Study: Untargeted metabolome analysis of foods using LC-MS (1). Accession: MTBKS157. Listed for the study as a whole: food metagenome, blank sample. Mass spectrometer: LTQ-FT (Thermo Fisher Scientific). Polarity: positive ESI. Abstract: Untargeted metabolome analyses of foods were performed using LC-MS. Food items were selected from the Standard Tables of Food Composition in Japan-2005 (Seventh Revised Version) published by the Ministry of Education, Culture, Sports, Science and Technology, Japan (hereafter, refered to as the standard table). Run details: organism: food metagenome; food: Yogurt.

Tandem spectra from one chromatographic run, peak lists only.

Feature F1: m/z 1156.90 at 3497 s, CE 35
strong (>30%): 408.4765 1119.9810 1139.6445
medium (5-30%): 655.2777 714.4346 893.1418 954.8667 983.3358 1030.3552 1033.8280 1034.9484 1109.5271

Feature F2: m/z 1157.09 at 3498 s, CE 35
strong (>30%): 381.2412 1001.1821 1085.3201 1108.2214 1112.6853 1139.5142 1147.8035
medium (5-30%): 336.6943 509.2739 590.5431 726.8550 731.6456 764.4529 898.8749 1029.6223 1120.8885
weak (<5%): 467.6606

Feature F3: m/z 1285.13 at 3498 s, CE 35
strong (>30%): 990.3689 1088.8127 1096.0367 1131.4346 1164.3879 1195.6278 1196.7461 1245.4913
medium (5-30%): 742.8544 773.5456 811.5953 1095.1427 1198.3096 1199.0601

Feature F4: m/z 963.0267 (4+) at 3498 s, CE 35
strong (>30%): 1945.1705 1970.5428 1986.0719 1994.7289 1998.5565
medium (5-30%): 827.4107 900.2036 905.5364 933.8253 936.2945 1036.9480 1094.8213 1137.0858 1222.9409 1369.6572 1910.5162 1933.9545 1954.2831 1966.4490 1967.8812 1969.6866 1971.8069 1975.5870 1976.6765 1985.0302 1987.2030 1996.7355 1999.2069

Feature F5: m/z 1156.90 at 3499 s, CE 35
strong (>30%): 323.0517 503.4193 585.6748 641.0704 1128.1210 1134.6919 1139.3955

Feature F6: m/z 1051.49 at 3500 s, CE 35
strong (>30%): 741.4973

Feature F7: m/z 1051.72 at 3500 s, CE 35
strong (>30%): 856.5812
medium (5-30%): 753.6195

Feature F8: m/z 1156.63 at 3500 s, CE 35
strong (>30%): 682.7438 1015.1378 1044.1631 1081.9288 1086.6365 1093.8445 1097.4479
medium (5-30%): 714.3644 777.6512 1058.2168 1100.6122

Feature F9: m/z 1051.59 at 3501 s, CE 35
strong (>30%): 610.6869 931.9628 1008.6025
medium (5-30%): 498.0333 779.5435 987.7454 991.5730 996.1293 1014.7358

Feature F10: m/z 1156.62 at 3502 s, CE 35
strong (>30%): 1095.7234 1119.3419
medium (5-30%): 830.8567 835.0208 881.7417 886.4985 1032.1733 1054.5986 1084.4878 1088.6293 1094.7922

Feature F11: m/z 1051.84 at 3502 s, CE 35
strong (>30%): 1031.0673
medium (5-30%): 841.0109

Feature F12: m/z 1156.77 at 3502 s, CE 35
strong (>30%): 1070.4088 1106.8291 1138.2952
medium (5-30%): 628.7034 637.5546 841.8796 984.0554 1095.5217

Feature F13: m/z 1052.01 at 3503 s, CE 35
strong (>30%): 806.6746 830.6548 962.1577 1032.5034
medium (5-30%): 957.0240

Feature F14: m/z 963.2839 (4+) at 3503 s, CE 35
strong (>30%): 934.0820 1137.1434 1207.4069 1939.7478 1980.2599 1995.0881 1996.5748 1997.4143
medium (5-30%): 731.4498 900.3456 905.3788 906.0883 919.3561 984.6288 1036.9274 1128.2534 1293.6490 1378.5433 1791.4056 1885.9236 1891.8539 1934.4973 1958.5289 1966.9846 1970.5311 1981.8601 1988.3644 1993.2225

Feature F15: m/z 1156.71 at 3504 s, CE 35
strong (>30%): 718.1415 731.2001 841.1589 959.0094 1008.1359 1055.5444 1073.5708

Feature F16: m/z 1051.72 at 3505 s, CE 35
strong (>30%): 1013.7114 1019.8267
medium (5-30%): 343.0743 545.9200 573.1945 1027.2622

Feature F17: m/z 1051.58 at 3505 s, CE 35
strong (>30%): 358.0825 939.7981 971.0007
medium (5-30%): 365.8090 754.1486 788.9451 904.8792 970.2003 996.6208

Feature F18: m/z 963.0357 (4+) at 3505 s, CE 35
strong (>30%): 1891.9392 1941.4510 1947.3640 1952.1198 1978.6433 1989.4567
medium (5-30%): 843.6290 930.3544 941.3489 1042.5966 1141.7383 1207.3578 1825.6941 1868.6498 1906.6322 1915.3264 1918.9159 1935.2947 1950.0602 1953.2435 1956.0739 1957.4237 1960.4387 1981.0198 1983.7244 1986.8998 1992.3156 1996.2542

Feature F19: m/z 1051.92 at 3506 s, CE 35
strong (>30%): 330.6871 519.0980 841.9318 860.7076 954.6290 1002.2600 1015.2946
medium (5-30%): 840.7133 868.4497 872.2800 988.4507 1034.9423

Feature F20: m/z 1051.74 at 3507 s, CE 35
strong (>30%): 999.0082
medium (5-30%): 622.2359 769.4627 847.0927 884.4139 938.9489 1008.2479 1030.1262 1033.1382

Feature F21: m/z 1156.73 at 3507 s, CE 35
strong (>30%): 982.5060 1021.0897 1027.1482
medium (5-30%): 493.3209 1050.1118 1057.7842 1126.8687 1138.3206

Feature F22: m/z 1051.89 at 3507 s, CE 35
strong (>30%): 576.1718 1027.5071
medium (5-30%): 613.3148 971.2567 1033.4744

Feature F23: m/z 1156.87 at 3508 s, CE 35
strong (>30%): 943.2500 1078.3463
medium (5-30%): 453.9144 491.5675 1088.7778

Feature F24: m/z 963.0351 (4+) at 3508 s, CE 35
strong (>30%): 900.2744 919.4393 934.0455 1036.8953 1137.3110 1207.1381 1378.2839 1847.8527 1969.4459 1976.8064 1988.0853 1996.1837
medium (5-30%): 901.0864 1129.3247 1207.8547 1293.1797 1349.9486 1875.5839 1903.9344 1909.4861 1933.1720 1939.3025 1944.5016 1958.7740 1964.7738 1967.9950 1972.2400 1982.0886

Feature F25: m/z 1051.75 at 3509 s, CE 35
strong (>30%): 980.0132 989.7280
medium (5-30%): 676.3529 972.1550 1003.8599 1007.8713

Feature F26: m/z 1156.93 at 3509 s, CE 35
strong (>30%): 921.3390 1116.9802 1139.8203
medium (5-30%): 636.1106 892.4684 956.0361 983.4948 1109.5759 1112.4705

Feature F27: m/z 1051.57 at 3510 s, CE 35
strong (>30%): 898.4738 987.1355 999.8267 1001.7512
medium (5-30%): 633.3291 840.7941 864.7070 963.2742 987.8953

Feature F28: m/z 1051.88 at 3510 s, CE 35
strong (>30%): 486.8195 920.3818 972.2898 977.6226 988.6646 1025.5747 1031.8496
medium (5-30%): 797.8217 985.5549

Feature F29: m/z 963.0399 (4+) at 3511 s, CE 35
strong (>30%): 919.3065 933.8980 1036.8806 1106.5540 1137.1179 1207.2860 1350.0934 1928.3992 1975.0162 1984.6301 1986.6039 1992.4323 1993.3104
medium (5-30%): 441.3162 576.5949 820.1236 926.8458 942.2077 1917.6648 1920.4437 1941.5887 1959.0505 1974.0118 1979.2015 1988.5785 1995.4376 1997.0341 1999.3239

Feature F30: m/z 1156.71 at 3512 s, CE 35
strong (>30%): 1122.6028 1141.3899
medium (5-30%): 414.7585 743.5983

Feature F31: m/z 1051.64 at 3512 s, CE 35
strong (>30%): 1003.7567
medium (5-30%): 343.2685 838.6497 854.4561 932.9213 999.9978 1014.9441

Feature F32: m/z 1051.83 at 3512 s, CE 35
strong (>30%): 680.9229 909.1562 974.6707 989.0217 1019.8354
medium (5-30%): 547.4980 634.8783 695.9905 696.6761 746.2701 840.8328 938.7827 939.4767 975.3813 976.1699 1000.8040 1016.2054 1025.0197

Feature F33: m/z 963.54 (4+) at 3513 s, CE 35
strong (>30%): 900.3898 1137.4644 1207.4497 1972.8577 1974.3983 1999.9662
medium (5-30%): 843.2292 894.4083 895.1265 919.5213 934.2014 985.1060 1036.7711 1136.8384 1151.9266 1378.0651 1848.7738 1924.8075 1935.0842 1951.5717 1952.8005 1957.7893 1962.4261 1969.5568 1971.0409 1981.7317 1989.7865 1997.0455

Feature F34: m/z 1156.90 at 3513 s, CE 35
strong (>30%): 498.1720 504.5431 682.6916 1005.3337
medium (5-30%): 602.0474 657.3893 1007.9795 1032.8030 1061.5503 1129.7539

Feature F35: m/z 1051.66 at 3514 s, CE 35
strong (>30%): 964.9984 1019.1282
medium (5-30%): 625.4762 1032.6896

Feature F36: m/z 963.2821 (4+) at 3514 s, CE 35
strong (>30%): 1998.0968
weak (<5%): 1936.4056

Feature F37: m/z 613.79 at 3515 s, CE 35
strong (>30%): 467.2454 493.5419 528.9296 595.0724 596.4266
medium (5-30%): 370.9032 383.2302 510.1553

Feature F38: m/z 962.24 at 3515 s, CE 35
strong (>30%): 672.9266 784.1468 926.0364 943.0237
medium (5-30%): 592.4924 698.6317 883.5176

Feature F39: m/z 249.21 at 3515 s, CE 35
strong (>30%): 172.9547
medium (5-30%): 100.9021 116.9512 174.9684 203.0190 231.1276
weak (<5%): 162.8756 191.1206 221.0101 232.0554

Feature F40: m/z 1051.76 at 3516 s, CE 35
strong (>30%): 995.1382 1032.9594
medium (5-30%): 472.1225 1014.8547

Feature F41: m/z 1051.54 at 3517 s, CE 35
strong (>30%): 1033.4695 1037.6057
medium (5-30%): 899.9434

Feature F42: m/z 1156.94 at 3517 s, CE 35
strong (>30%): 630.5466 719.5029 784.9340 995.0162 1097.9197 1106.8452 1136.4354
medium (5-30%): 614.2020 714.4703 771.3853

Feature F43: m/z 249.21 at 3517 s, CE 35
strong (>30%): 172.9903
medium (5-30%): 231.0643
weak (<5%): 100.8527 116.8642 189.1629 193.1809 203.0778 207.1942

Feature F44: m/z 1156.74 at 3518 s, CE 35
strong (>30%): 1052.1799
medium (5-30%): 350.0397 989.2113 1134.6956

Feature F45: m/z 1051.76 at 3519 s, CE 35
strong (>30%): 1023.3855 1030.0726 1033.3225
medium (5-30%): 606.1407 642.5596 949.2214

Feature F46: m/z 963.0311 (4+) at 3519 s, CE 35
strong (>30%): 934.0940 1907.1317 1928.4039 1949.9972 1994.4890 1999.8469
medium (5-30%): 900.5710 906.2465 919.6525 1036.9236 1090.4419 1094.8898 1137.2928 1195.8987 1207.2598 1208.0625 1378.5031 1899.6132 1907.9567 1911.4152 1919.1897 1936.1741 1967.8308 1968.6912 1980.2726 1988.8684 1991.6764 1999.1135

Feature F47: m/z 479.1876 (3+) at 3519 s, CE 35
strong (>30%): 575.9063 697.1978
medium (5-30%): 349.1013 412.9597 419.2339 421.1684 429.0074 443.4959 447.3338 461.1403 488.3892 509.4605 535.4679 571.2203 689.6541 690.3617 732.4009 761.8932 813.2324
weak (<5%): 281.9124 391.1468 407.8911 437.2918 460.2510 487.7691 569.2661 687.9122 1089.2955

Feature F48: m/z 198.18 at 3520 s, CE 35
strong (>30%): 81.0415 95.0515 97.0197 100.0419 114.1478 121.0311 128.1208 156.1368 179.8992
medium (5-30%): 68.9117 78.8945 85.0338 93.0414 107.0120 111.1501 133.9610 138.1399 141.9030 152.1729 162.9848 170.0065 181.1053
weak (<5%): 109.0929 110.0697 112.0393 156.8420

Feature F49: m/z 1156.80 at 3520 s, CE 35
strong (>30%): 791.7216 967.7538 977.8712 983.4657 1084.7013 1112.1501 1131.8196
medium (5-30%): 716.5359 734.2194 1119.4409

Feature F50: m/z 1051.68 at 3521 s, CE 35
strong (>30%): 729.4464 744.9901

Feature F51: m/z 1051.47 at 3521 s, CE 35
strong (>30%): 445.5381 467.8176 861.6139 905.6343 992.5032 1014.2006 1042.1464
